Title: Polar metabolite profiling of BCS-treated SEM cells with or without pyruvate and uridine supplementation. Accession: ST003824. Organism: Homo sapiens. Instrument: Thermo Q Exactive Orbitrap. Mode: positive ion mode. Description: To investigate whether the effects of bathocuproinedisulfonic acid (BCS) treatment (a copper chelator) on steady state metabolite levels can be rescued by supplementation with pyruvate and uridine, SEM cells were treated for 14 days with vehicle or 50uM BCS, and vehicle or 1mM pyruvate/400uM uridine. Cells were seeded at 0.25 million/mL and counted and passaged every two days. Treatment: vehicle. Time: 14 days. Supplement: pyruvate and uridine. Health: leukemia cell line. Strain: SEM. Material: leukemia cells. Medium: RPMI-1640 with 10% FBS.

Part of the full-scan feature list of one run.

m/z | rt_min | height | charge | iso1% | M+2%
832.579 | 1.81 | 7.4e6 | 1 | 48 | -
806.562 | 1.81 | 6.2e6 | 1 | 49 | -
796.612 | 1.81 | 5.7e6 | 1 | 51 | 17
794.597 | 1.81 | 5.0e6 | 1 | 51 | -
84.508 | 1.81 | 3.9e6 | - | - | -
744.548 | 1.81 | 3.6e6 | 1 | 54 | -
838.618 | 1.81 | 3.4e6 | 1 | 46 | 26
794.560 | 1.81 | 1.9e6 | 1 | 47 | -
796.575 | 1.81 | 1.8e6 | 1 | 49 | -
858.589 | 1.81 | 1.8e6 | 1 | 55 | -
856.574 | 1.81 | 1.8e6 | 1 | 55 | -
90.065 | 1.81 | 1.5e6 | - | - | -
118.064 | 1.81 | 1.4e6 | - | - | -
860.605 | 1.81 | 1.2e6 | 1 | 49 | -
89.842 | 1.81 | 1.2e6 | - | - | -
854.559 | 1.81 | 1.2e6 | 1 | 55 | -
830.562 | 1.81 | 1.1e6 | 1 | 57 | -
822.629 | 1.81 | 1.1e6 | 1 | 43 | -
780.580 | 1.81 | 1.0e6 | 1 | 68 | -
700.564 | 1.81 | 1.0e6 | 1 | 43 | -
745.588 | 1.81 | 8.4e5 | - | - | -
86.951 | 1.81 | 8.4e5 | - | - | -
338.340 | 1.81 | 8.4e5 | - | - | -
824.608 | 1.81 | 7.6e5 | 1 | 56 | -
90.177 | 1.81 | 7.3e5 | - | - | -
822.593 | 1.81 | 7.1e5 | 1 | 51 | -
730.567 | 1.81 | 7.0e5 | 1 | 41 | -
786.591 | 1.83 | 5.4e7 | 1 | 47 | -
758.559 | 1.83 | 2.0e7 | 1 | 48 | -
782.560 | 1.83 | 1.7e7 | 1 | 53 | -
784.575 | 1.83 | 1.2e7 | 1 | 48 | -
746.563 | 1.83 | 8.2e6 | 1 | 45 | -
474.007 | 1.83 | 4.2e6 | 1 | 20 | 17
814.624 | 1.83 | 3.4e6 | 1 | 48 | 23
87.399 | 1.83 | 2.7e6 | - | - | -
756.543 | 1.83 | 2.5e6 | 1 | 44 | -
780.544 | 1.83 | 2.4e6 | 1 | 46 | -
766.564 | 1.83 | 2.1e6 | 1 | 58 | -
399.248 | 1.83 | 2.1e6 | - | - | -
718.531 | 1.83 | 1.9e6 | 1 | 47 | -
84.620 | 1.83 | 1.9e6 | - | - | -
792.581 | 1.83 | 1.8e6 | 1 | 54 | -
800.607 | 1.83 | 1.6e6 | 1 | 46 | -
446.990 | 1.83 | 1.3e6 | 1 | 20 | -
81.394 | 1.83 | 1.3e6 | - | - | -
716.551 | 1.83 | 1.3e6 | 1 | 41 | -
87.510 | 1.83 | 1.2e6 | - | - | -
798.591 | 1.83 | 1.2e6 | 1 | 42 | -
470.066 | 1.83 | 1.2e6 | 1 | 22 | -
124.999 | 1.83 | 1.1e6 | - | - | -
84.284 | 1.83 | 1.0e6 | - | - | -
804.545 | 1.83 | 7.9e5 | 1 | 44 | -
87.734 | 1.83 | 6.7e5 | - | - | -
312.324 | 1.83 | 6.7e5 | - | - | -
760.575 | 1.86 | 8.0e7 | 1 | 47 | 15
788.606 | 1.86 | 3.4e7 | 1 | 45 | 13
732.547 | 1.86 | 2.7e7 | 1 | 46 | -
343.152 | 1.86 | 2.2e7 | 1 | 23 | 3
442.035 | 1.86 | 1.1e7 | 1 | 19 | 10
706.530 | 1.86 | 6.1e6 | 1 | 43 | 10
772.575 | 1.86 | 4.2e6 | 1 | 42 | -
768.580 | 1.86 | 4.1e6 | 1 | 54 | -
84.508 | 1.86 | 3.9e6 | - | - | -
184.073 | 1.86 | 3.9e6 | 1 | 10 | -
730.532 | 1.86 | 3.5e6 | 1 | 46 | -
718.567 | 1.86 | 3.0e6 | 1 | 42 | -
352.158 | 1.86 | 2.7e6 | - | - | -
77.038 | 1.86 | 1.9e6 | - | - | -
401.204 | 1.86 | 1.5e6 | 1 | 29 | -
720.581 | 1.86 | 1.4e6 | 1 | 55 | -
774.627 | 1.86 | 1.4e6 | 1 | 53 | 19
352.319 | 1.86 | 1.4e6 | 1 | 24 | -
720.545 | 1.86 | 1.2e6 | 1 | 35 | -
820.614 | 1.86 | 9.6e5 | 1 | 67 | -
336.324 | 1.86 | 7.2e5 | - | - | -
84.618 | 1.86 | 6.7e5 | - | - | -
690.534 | 1.86 | 6.7e5 | - | - | -
163.075 | 1.88 | 5.4e7 | 1 | 10 | -
393.284 | 1.88 | 3.6e7 | 1 | 20 | 3
376.257 | 1.88 | 1.6e7 | 1 | 21 | 3
360.178 | 1.88 | 1.2e7 | 1 | 22 | 3
746.600 | 1.88 | 5.6e6 | 1 | 52 | -
434.310 | 1.88 | 4.1e6 | 1 | 29 | -
774.590 | 1.88 | 3.7e6 | 1 | 52 | 14
744.584 | 1.88 | 2.0e6 | - | - | -
704.516 | 1.88 | 1.6e6 | 1 | 43 | -
772.611 | 1.88 | 1.5e6 | 1 | 49 | -
421.315 | 1.88 | 9.4e5 | - | - | -
692.550 | 1.88 | 8.2e5 | 1 | 48 | -
388.210 | 1.88 | 7.9e5 | - | - | -
502.039 | 1.88 | 7.4e5 | - | - | -
749.613 | 1.88 | 7.0e5 | - | - | -
321.240 | 1.88 | 6.9e5 | - | - | -
149.059 | 1.91 | 2.9e8 | 1 | 0 | -
315.121 | 1.91 | 1.2e8 | 1 | 18 | 2
332.147 | 1.91 | 8.9e7 | 1 | 19 | 2
150.062 | 1.91 | 3.1e7 | 1 | 4 | -
105.033 | 1.91 | 1.3e7 | 1 | 9 | -
118.065 | 1.91 | 7.1e6 | 1 | 11 | -
701.550 | 1.91 | 1.8e6 | 1 | 40 | -
373.173 | 1.91 | 1.4e6 | 1 | 21 | -
329.003 | 1.91 | 1.1e6 | - | - | -
453.366 | 1.91 | 9.5e5 | - | - | -
327.006 | 1.91 | 8.7e5 | - | - | -
84.507 | 1.91 | 7.6e5 | - | - | -
311.184 | 1.93 | 4.1e6 | 1 | 21 | -
78.174 | 1.93 | 1.1e6 | - | - | -
171.137 | 1.93 | 8.7e5 | - | - | -
689.550 | 1.93 | 7.0e5 | - | - | -
162.076 | 1.93 | 6.7e5 | - | - | -
703.567 | 1.95 | 2.1e7 | 1 | 45 | 12
149.065 | 1.95 | 2.9e6 | - | - | -
218.138 | 1.95 | 2.0e6 | - | - | -
813.676 | 1.95 | 1.9e6 | - | - | -
149.066 | 1.95 | 1.7e6 | - | - | -
337.102 | 1.95 | 1.6e6 | 1 | 16 | -
862.616 | 1.95 | 1.6e6 | 1 | 52 | -
748.608 | 1.95 | 1.3e6 | - | - | -
675.534 | 1.95 | 9.6e5 | 1 | 40 | -
209.153 | 1.95 | 7.4e5 | - | - | -
293.195 | 1.95 | 7.3e5 | - | - | -
106.013 | 1.95 | 6.6e5 | - | - | -
239.127 | 1.98 | 6.0e6 | 1 | 15 | -
731.600 | 1.98 | 1.0e6 | - | - | -
228.195 | 2.00 | 1.0e7 | 1 | 13 | -
192.138 | 2.00 | 1.2e6 | - | - | -
165.054 | 2.00 | 1.0e6 | - | - | -
358.366 | 2.00 | 1.0e6 | 1 | 22 | -
378.985 | 2.00 | 7.1e5 | - | - | -
264.078 | 2.03 | 5.4e6 | 1 | 13 | 31
309.226 | 2.03 | 2.0e6 | - | - | -
214.180 | 2.03 | 1.2e6 | 1 | 14 | -
296.130 | 2.03 | 1.2e6 | 1 | 17 | -
814.680 | 2.03 | 9.0e5 | 1 | 65 | 27
299.231 | 2.03 | 8.7e5 | - | - | -
348.062 | 2.03 | 7.6e5 | - | - | -
160.042 | 2.05 | 1.2e7 | 1 | 7 | 4
176.070 | 2.05 | 4.8e6 | 1 | 13 | -
524.370 | 2.05 | 4.1e6 | 1 | 27 | 4
272.221 | 2.05 | 2.0e6 | 1 | 15 | -
254.211 | 2.05 | 1.8e6 | 1 | 13 | -
217.106 | 2.05 | 1.6e6 | - | - | -
225.195 | 2.05 | 1.5e6 | - | - | -
178.122 | 2.05 | 1.4e6 | - | - | -
242.174 | 2.05 | 1.2e6 | - | - | -
295.210 | 2.05 | 1.1e6 | - | - | -
356.012 | 2.05 | 7.4e5 | - | - | -
335.104 | 2.08 | 1.5e7 | 1 | 15 | -
251.184 | 2.08 | 4.4e6 | 1 | 13 | -
211.096 | 2.08 | 2.6e6 | - | - | -
522.354 | 2.08 | 1.2e6 | 1 | 28 | -
163.132 | 2.08 | 1.1e6 | - | - | -
250.062 | 2.08 | 1.1e6 | - | - | -
357.086 | 2.08 | 1.1e6 | 1 | 18 | -
380.162 | 2.08 | 7.4e5 | 1 | 33 | -
496.338 | 2.10 | 1.9e6 | 1 | 27 | -
240.195 | 2.10 | 7.1e5 | - | - | -
216.195 | 2.13 | 2.6e6 | 1 | 12 | -
237.169 | 2.15 | 1.3e6 | - | - | -
309.125 | 2.15 | 7.8e5 | - | - | -
476.304 | 2.15 | 7.6e5 | 1 | 17 | -
180.101 | 2.15 | 6.5e5 | - | - | -
226.179 | 2.18 | 8.4e7 | 1 | 14 | 1
244.190 | 2.18 | 5.3e7 | 1 | 15 | 1
198.185 | 2.18 | 3.7e6 | 1 | 13 | -
180.174 | 2.18 | 2.9e6 | 1 | 12 | -
266.172 | 2.18 | 2.8e6 | 1 | 12 | -
208.169 | 2.18 | 2.0e6 | 1 | 14 | 19
302.242 | 2.18 | 1.9e6 | 1 | 14 | -
287.232 | 2.18 | 1.7e6 | 1 | 13 | -
163.148 | 2.18 | 1.2e6 | - | - | -
289.247 | 2.18 | 1.1e6 | - | - | -
181.158 | 2.18 | 1.1e6 | - | - | -
432.277 | 2.18 | 1.0e6 | - | - | -
227.164 | 2.18 | 8.7e5 | - | - | -
243.206 | 2.18 | 7.3e5 | - | - | -
228.158 | 2.20 | 7.3e6 | 1 | 11 | -
193.143 | 2.20 | 2.0e6 | - | - | -
236.046 | 2.20 | 8.5e5 | - | - | -
459.066 | 2.23 | 9.9e6 | 1 | 26 | 7
388.252 | 2.23 | 1.1e6 | 1 | 17 | -
344.226 | 2.25 | 1.6e6 | - | - | -
135.101 | 2.25 | 1.3e6 | - | - | -
212.164 | 2.28 | 1.2e7 | 1 | 12 | -
230.174 | 2.28 | 5.6e6 | 1 | 11 | -
166.159 | 2.28 | 7.6e5 | - | - | -
300.200 | 2.30 | 4.7e6 | 1 | 12 | 7
222.031 | 2.30 | 3.5e6 | 1 | 11 | 28
283.174 | 2.30 | 2.9e6 | - | - | -
427.093 | 2.30 | 1.4e6 | 1 | 25 | -
190.118 | 2.30 | 1.1e6 | - | - | -
184.169 | 2.30 | 7.4e5 | - | - | -
239.148 | 2.33 | 2.3e7 | 1 | 11 | 1
192.159 | 2.33 | 1.6e7 | 1 | 11 | 3
198.148 | 2.33 | 5.5e6 | 1 | 11 | -
256.175 | 2.33 | 5.2e6 | 1 | 11 | 28
445.050 | 2.33 | 3.5e6 | 1 | 21 | -
238.082 | 2.33 | 2.6e6 | - | - | -
216.159 | 2.33 | 1.8e6 | - | - | -
400.241 | 2.33 | 1.7e6 | 1 | 17 | -
240.159 | 2.33 | 9.0e5 | - | - | -
196.096 | 2.33 | 8.2e5 | - | - | -
365.006 | 2.33 | 8.2e5 | - | - | -
310.247 | 2.33 | 7.6e5 | - | - | -
239.066 | 2.35 | 3.8e6 | - | - | -
431.034 | 2.35 | 1.3e6 | 1 | 15 | -
195.122 | 2.38 | 1.1e7 | 1 | 9 | -
212.149 | 2.38 | 6.9e5 | - | - | -
114.091 | 2.48 | 3.4e6 | 1 | 6 | -
167.081 | 2.58 | 3.5e6 | 1 | 8 | -
138.091 | 2.65 | 2.0e6 | 1 | 8 | -
172.133 | 2.65 | 9.8e5 | 1 | 9 | -
151.096 | 2.73 | 5.7e6 | 1 | 6 | -
168.123 | 2.73 | 1.5e6 | 1 | 6 | -
166.097 | 2.88 | 4.7e6 | 1 | 10 | -
304.298 | 2.88 | 9.0e5 | 1 | 23 | -
183.076 | 2.96 | 1.3e6 | 1 | 10 | -
201.087 | 2.96 | 8.2e5 | - | - | -
102.055 | 2.98 | 1.1e6 | 1 | 4 | -
144.982 | 3.01 | 2.0e6 | 1 | 5 | 34
155.081 | 3.03 | 8.0e5 | 1 | 10 | -
123.055 | 3.08 | 2.9e6 | 1 | 8 | -
417.019 | 3.11 | 1.8e6 | 1 | 19 | 8
170.117 | 3.26 | 1.2e6 | 1 | 10 | 12
498.878 | 3.28 | 7.1e5 | 1 | 17 | 25
482.903 | 3.31 | 1.8e6 | 1 | 18 | 18
910.843 | 3.33 | 8.1e5 | 1 | 38 | 37
311.072 | 3.41 | 9.5e5 | 1 | 15 | -
101.071 | 3.43 | 9.7e5 | - | - | -
466.905 | 3.48 | 3.3e6 | 1 | 17 | 18
252.108 | 3.48 | 7.6e5 | 1 | 14 | 5
289.091 | 3.50 | 9.5e6 | 1 | 13 | 2
185.092 | 3.50 | 7.1e6 | 1 | 9 | 1
127.039 | 3.50 | 6.6e6 | 1 | 6 | -
878.869 | 3.50 | 2.4e6 | 1 | 37 | 33
101.071 | 3.50 | 1.5e6 | 1 | 4 | -
290.086 | 3.50 | 9.6e5 | 1 | 10 | -
450.931 | 3.55 | 1.0e7 | 1 | 16 | 13
873.914 | 3.58 | 1.6e6 | 1 | 38 | 32
170.081 | 3.60 | 3.5e6 | 1 | 7 | -
127.087 | 3.63 | 1.1e6 | 1 | 8 | -
479.943 | 3.68 | 1.0e6 | 1 | 16 | -
113.071 | 3.68 | 1.0e6 | 1 | 7 | -
477.948 | 3.75 | 6.4e6 | 1 | 17 | -
232.154 | 3.75 | 2.4e6 | 1 | 11 | -
118.086 | 3.75 | 1.0e6 | - | - | -
445.975 | 3.94 | 9.8e7 | 1 | 19 | 13
257.076 | 3.94 | 5.5e6 | - | - | -
410.938 | 3.94 | 1.4e6 | 1 | 14 | -
199.026 | 3.94 | 1.3e6 | 1 | 10 | 29
172.060 | 3.99 | 1.6e6 | 1 | 9 | -
445.963 | 3.99 | 1.2e6 | - | - | -
232.081 | 4.02 | 1.4e6 | 1 | 10 | -
180.086 | 4.07 | 1.2e6 | 1 | 8 | -
258.079 | 4.14 | 6.8e5 | - | - | -
130.159 | 4.19 | 7.9e5 | - | - | -
137.058 | 4.38 | 8.3e5 | 1 | 7 | -
136.061 | 4.41 | 4.3e7 | 1 | 0 | -
118.086 | 4.41 | 9.7e5 | - | - | -
137.065 | 4.43 | 2.3e6 | 1 | 3 | -
136.063 | 4.46 | 7.0e5 | - | - | -
137.058 | 4.46 | 7.0e5 | - | - | -
220.117 | 4.55 | 3.9e6 | 1 | 10 | -
117.085 | 4.55 | 1.5e6 | - | - | -
114.066 | 4.60 | 2.2e6 | 1 | 7 | -
289.054 | 4.60 | 1.5e6 | - | - | -
117.085 | 4.65 | 1.7e6 | - | - | -
281.098 | 4.70 | 6.7e5 | 1 | 13 | -
148.060 | 4.87 | 1.1e6 | 1 | 8 | -
88.075 | 4.99 | 1.5e6 | 1 | 5 | -
176.113 | 5.07 | 2.3e7 | - | - | -
166.086 | 5.07 | 1.1e7 | 1 | 10 | -
120.080 | 5.07 | 4.3e6 | 1 | 7 | -
130.159 | 5.07 | 1.1e6 | - | - | -
118.086 | 5.09 | 9.0e5 | - | - | -
129.104 | 5.16 | 1.1e7 | - | - | -
175.110 | 5.16 | 1.7e6 | - | - | -
128.101 | 5.16 | 8.8e5 | - | - | -
130.159 | 5.26 | 2.3e6 | 1 | 8 | -
158.117 | 5.36 | 4.6e6 | 1 | 10 | -
130.159 | 5.36 | 1.3e6 | - | - | -
140.107 | 5.36 | 7.2e5 | - | - | -
413.981 | 5.38 | 1.3e6 | 1 | 11 | -
139.119 | 5.43 | 8.0e5 | - | - | -
132.101 | 5.46 | 1.4e6 | - | - | -
86.096 | 5.58 | 1.8e6 | - | - | -
414.003 | 5.60 | 1.5e8 | 1 | 18 | 8
809.970 | 5.60 | 1.1e7 | 1 | 35 | 21
378.966 | 5.60 | 1.8e6 | - | - | -
132.101 | 5.68 | 1.4e7 | - | - | -
138.115 | 5.68 | 6.8e5 | - | - | -
353.114 | 5.70 | 5.0e6 | 1 | 16 | 4
415.095 | 5.72 | 9.7e5 | 1 | 16 | -
144.982 | 5.72 | 9.1e5 | 1 | 5 | -
132.101 | 5.75 | 1.6e7 | - | - | -
364.987 | 5.77 | 1.8e6 | 1 | 14 | 10
351.008 | 5.77 | 1.6e6 | - | - | -
367.003 | 5.77 | 8.9e5 | 1 | 14 | 11
168.011 | 5.80 | 2.4e6 | 1 | 8 | 5
301.047 | 5.80 | 2.2e6 | 1 | 13 | 4
127.061 | 5.82 | 2.5e7 | 1 | 4 | -
418.959 | 5.82 | 4.2e6 | 1 | 16 | 7
814.926 | 5.82 | 1.8e6 | 1 | 38 | -
434.932 | 5.82 | 9.4e5 | 1 | 17 | 14
335.014 | 5.82 | 8.3e5 | - | - | -
204.122 | 5.87 | 5.5e6 | 1 | 10 | -
112.050 | 5.87 | 4.4e6 | 1 | 5 | -
338.033 | 5.87 | 1.0e6 | - | - | -
266.087 | 5.87 | 9.5e5 | 1 | 9 | -
319.018 | 5.90 | 1.9e6 | 1 | 14 | 10
336.022 | 5.94 | 8.8e5 | - | - | -
114.091 | 5.94 | 8.3e5 | - | - | -
337.029 | 5.97 | 7.3e6 | - | - | -
192.050 | 5.97 | 3.3e6 | 1 | 8 | -
174.039 | 5.97 | 7.2e5 | - | - | -
136.061 | 5.99 | 1.3e6 | - | - | -
148.060 | 5.99 | 1.0e6 | 1 | 7 | -
138.115 | 6.02 | 1.2e6 | - | - | -
118.086 | 6.04 | 4.9e7 | 1 | 6 | -
86.096 | 6.07 | 1.3e7 | 1 | 5 | -
139.119 | 6.09 | 4.3e7 | 1 | 0 | 1
132.101 | 6.09 | 4.0e7 | 1 | 0 | 1
92.110 | 6.09 | 1.0e7 | - | - | -
102.055 | 6.09 | 5.8e6 | - | - | -
133.105 | 6.09 | 3.0e6 | 1 | 3 | -
138.115 | 6.09 | 1.3e6 | - | - | -
144.982 | 6.09 | 8.7e5 | 1 | 5 | 36
133.072 | 6.12 | 1.1e6 | - | - | -
130.159 | 6.12 | 9.1e5 | - | - | -
120.065 | 6.14 | 7.8e6 | - | - | -
136.061 | 6.14 | 1.2e6 | - | - | -
233.076 | 6.19 | 1.4e6 | - | - | -
120.065 | 6.21 | 8.2e6 | - | - | -
130.159 | 6.24 | 1.7e6 | 1 | 9 | -
203.102 | 6.29 | 6.6e5 | - | - | -
102.055 | 6.31 | 1.0e7 | 1 | 4 | -
150.058 | 6.39 | 1.2e7 | 1 | 6 | 5
188.070 | 6.39 | 6.3e6 | 1 | 12 | -
205.096 | 6.39 | 5.3e6 | 1 | 13 | -
156.072 | 6.41 | 3.0e7 | - | - | -
138.048 | 6.41 | 1.0e7 | - | - | -
102.055 | 6.41 | 9.2e6 | 1 | 5 | 7
133.031 | 6.41 | 4.7e6 | 1 | 6 | 4
109.063 | 6.41 | 1.6e6 | - | - | -
155.068 | 6.41 | 1.4e6 | - | - | -
158.067 | 6.44 | 1.4e6 | - | - | -
414.003 | 6.49 | 2.7e6 | 1 | 13 | -
165.087 | 6.49 | 1.2e6 | - | - | -
152.056 | 6.76 | 4.5e6 | 1 | 6 | -
113.107 | 6.76 | 1.1e6 | 1 | 7 | -
102.127 | 6.76 | 6.5e5 | 1 | 8 | -
158.153 | 6.94 | 1.1e6 | 1 | 10 | -
129.102 | 6.96 | 2.1e6 | 1 | 7 | -
120.065 | 7.07 | 1.4e7 | 1 | 4 | 1
173.201 | 7.09 | 1.1e6 | 1 | 11 | -
185.092 | 7.12 | 1.5e6 | 1 | 9 | -
165.050 | 7.12 | 7.4e5 | 1 | 11 | 13
88.112 | 7.14 | 1.5e6 | 1 | 5 | -
219.097 | 7.17 | 6.9e5 | 1 | 10 | -
170.092 | 7.19 | 3.2e6 | - | - | -
388.985 | 7.19 | 1.4e6 | 1 | 15 | 8
230.185 | 7.19 | 1.1e6 | 1 | 10 | -
116.070 | 7.22 | 3.9e7 | 1 | 6 | -
282.082 | 7.22 | 1.1e7 | 1 | 10 | 1
122.084 | 7.22 | 8.9e6 | - | - | -
124.100 | 7.22 | 7.9e6 | - | - | -
118.086 | 7.22 | 6.6e6 | 1 | 5 | -
77.091 | 7.22 | 2.3e6 | - | - | -
257.076 | 7.22 | 1.9e6 | 1 | 10 | -
72.081 | 7.22 | 8.6e5 | - | - | -
275.087 | 7.24 | 1.1e6 | 1 | 11 | -
303.081 | 7.24 | 7.0e5 | 1 | 11 | -
538.003 | 7.27 | 1.7e6 | 1 | 26 | 12
74.096 | 7.27 | 1.2e6 | - | - | -
160.133 | 7.27 | 7.0e5 | - | - | -
121.081 | 7.29 | 1.3e6 | - | - | -
88.075 | 7.29 | 1.1e6 | 1 | 6 | -
70.065 | 7.31 | 4.0e6 | 1 | 6 | -
75.075 | 7.31 | 2.0e6 | - | - | -
156.101 | 7.31 | 8.4e5 | 1 | 10 | -
116.070 | 7.34 | 1.4e8 | 1 | 6 | -
122.084 | 7.34 | 3.6e7 | - | - | -
378.137 | 7.39 | 4.2e6 | 1 | 17 | 3
130.159 | 7.39 | 9.7e5 | - | - | -
263.075 | 7.41 | 4.1e6 | 1 | 12 | 2
384.151 | 7.41 | 8.8e5 | 1 | 11 | -
245.065 | 7.44 | 1.1e6 | 1 | 11 | -
182.081 | 7.56 | 1.6e7 | 1 | 10 | -
136.075 | 7.56 | 4.3e6 | 1 | 8 | -
165.054 | 7.56 | 4.2e6 | 1 | 9 | -
454.175 | 7.56 | 1.1e6 | 1 | 11 | -
444.147 | 7.56 | 6.7e5 | 1 | 20 | -
192.108 | 7.59 | 3.1e7 | - | - | -
174.084 | 7.59 | 7.1e6 | - | - | -
145.099 | 7.59 | 6.2e6 | - | - | -
130.067 | 7.59 | 2.1e6 | - | - | -
191.105 | 7.59 | 2.0e6 | - | - | -
156.074 | 7.59 | 1.3e6 | - | - | -
127.076 | 7.59 | 1.2e6 | - | - | -
123.044 | 7.59 | 1.2e6 | 1 | 9 | -
